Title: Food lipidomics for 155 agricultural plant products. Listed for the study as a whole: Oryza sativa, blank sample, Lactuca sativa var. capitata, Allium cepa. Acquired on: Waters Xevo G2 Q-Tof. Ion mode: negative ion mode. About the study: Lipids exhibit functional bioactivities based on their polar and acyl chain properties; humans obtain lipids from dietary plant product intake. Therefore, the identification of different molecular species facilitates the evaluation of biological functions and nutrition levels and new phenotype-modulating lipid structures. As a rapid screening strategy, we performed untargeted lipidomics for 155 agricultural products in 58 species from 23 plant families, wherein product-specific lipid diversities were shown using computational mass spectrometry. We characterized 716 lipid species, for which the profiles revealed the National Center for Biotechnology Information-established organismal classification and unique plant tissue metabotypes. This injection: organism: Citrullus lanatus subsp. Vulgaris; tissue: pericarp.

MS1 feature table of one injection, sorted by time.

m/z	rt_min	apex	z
1446.943	6.90	4.3e2	-
669.447	6.90	3.8e2	-
693.454	6.90	2.6e2	-
515.461	6.91	2.7e2	-
951.490	6.91	2.1e2	-
199.804	6.91	5.9e2	-
142.882	6.91	4.2e2	-
672.475	6.91	2.8e2	-
148.054	6.91	2.1e2	-
863.623	6.92	4.1e2	-
320.722	6.92	2.7e2	-
255.821	6.92	2.6e2	-
106.042	6.92	2.0e2	-
107.025	6.92	1.7e2	-
124.052	6.93	2.8e2	-
243.904	6.93	1.8e2	-
1445.935	6.93	5.9e2	-
695.455	6.94	3.0e2	-
870.608	6.94	2.6e2	-
862.619	6.94	5.1e2	-
299.200	6.94	4.0e2	-
1447.975	6.94	2.7e2	-
1443.925	6.94	2.1e2	-
159.978	6.94	1.9e2	-
127.053	6.94	1.8e2	-
868.595	6.94	1.8e2	-
257.823	6.94	2.3e2	-
255.818	6.95	2.3e2	-
160.838	6.95	1.7e2	-
124.049	6.95	2.7e2	-
116.929	6.96	1.7e2	-
144.884	6.97	2.8e2	-
697.488	6.97	2.2e2	-
1059.815	6.97	3.8e2	-
123.056	6.97	2.0e2	-
187.941	6.97	1.8e2	-
136.049	6.97	1.8e2	-
128.032	6.98	2.8e2	-
110.041	6.98	1.7e2	-
1059.805	6.99	2.8e2	1
324.713	6.99	2.6e2	-
144.878	6.99	5.9e2	-
146.966	6.99	2.5e2	-
134.036	6.99	2.4e2	-
130.040	7.00	2.0e2	-
106.044	7.01	2.2e2	-
320.718	7.02	3.6e2	-
1009.791	7.02	3.6e2	-
938.539	7.02	3.0e2	-
671.468	7.03	3.7e2	-
127.051	7.03	1.9e2	-
1447.964	7.03	5.5e2	-
870.617	7.03	3.7e2	-
255.820	7.04	2.6e2	-
199.802	7.04	4.2e2	-
144.881	7.05	2.9e2	-
1010.796	7.05	2.0e2	-
577.559	7.05	1.8e2	-
137.008	7.06	2.8e2	-
1449.961	7.06	2.6e2	-
146.881	7.06	1.7e2	-
134.035	7.06	2.1e2	-
322.712	7.07	4.3e2	-
115.920	7.07	1.9e2	-
219.848	7.07	5.0e2	-
144.878	7.08	3.3e2	-
257.820	7.08	2.0e2	-
142.882	7.09	4.3e2	-
243.899	7.09	4.1e2	-
221.843	7.09	2.6e2	-
106.042	7.09	3.0e2	-
695.459	7.09	2.7e2	-
1035.808	7.09	2.1e2	1
181.936	7.10	2.3e2	-
257.818	7.10	2.1e2	-
159.979	7.10	1.8e2	-
1448.966	7.10	4.2e2	-
915.723	7.10	3.0e2	-
119.946	7.10	1.9e2	-
160.845	7.10	1.8e2	-
1445.946	7.11	2.8e2	-
795.639	7.11	2.7e2	-
377.272	7.11	1.9e2	-
796.633	7.12	2.6e2	-
937.537	7.12	2.5e2	-
1449.966	7.12	2.3e2	-
322.715	7.12	2.2e2	-
669.455	7.12	3.3e2	-
697.465	7.12	1.7e2	-
201.953	7.13	2.4e2	-
142.885	7.13	3.1e2	-
1445.982	7.13	2.6e2	-
148.052	7.13	2.2e2	-
870.614	7.14	3.2e2	-
322.719	7.14	3.8e2	-
107.026	7.14	2.3e2	-
916.737	7.14	2.0e2	-
123.057	7.14	1.8e2	-
199.805	7.15	4.5e2	-
695.471	7.15	2.9e2	-
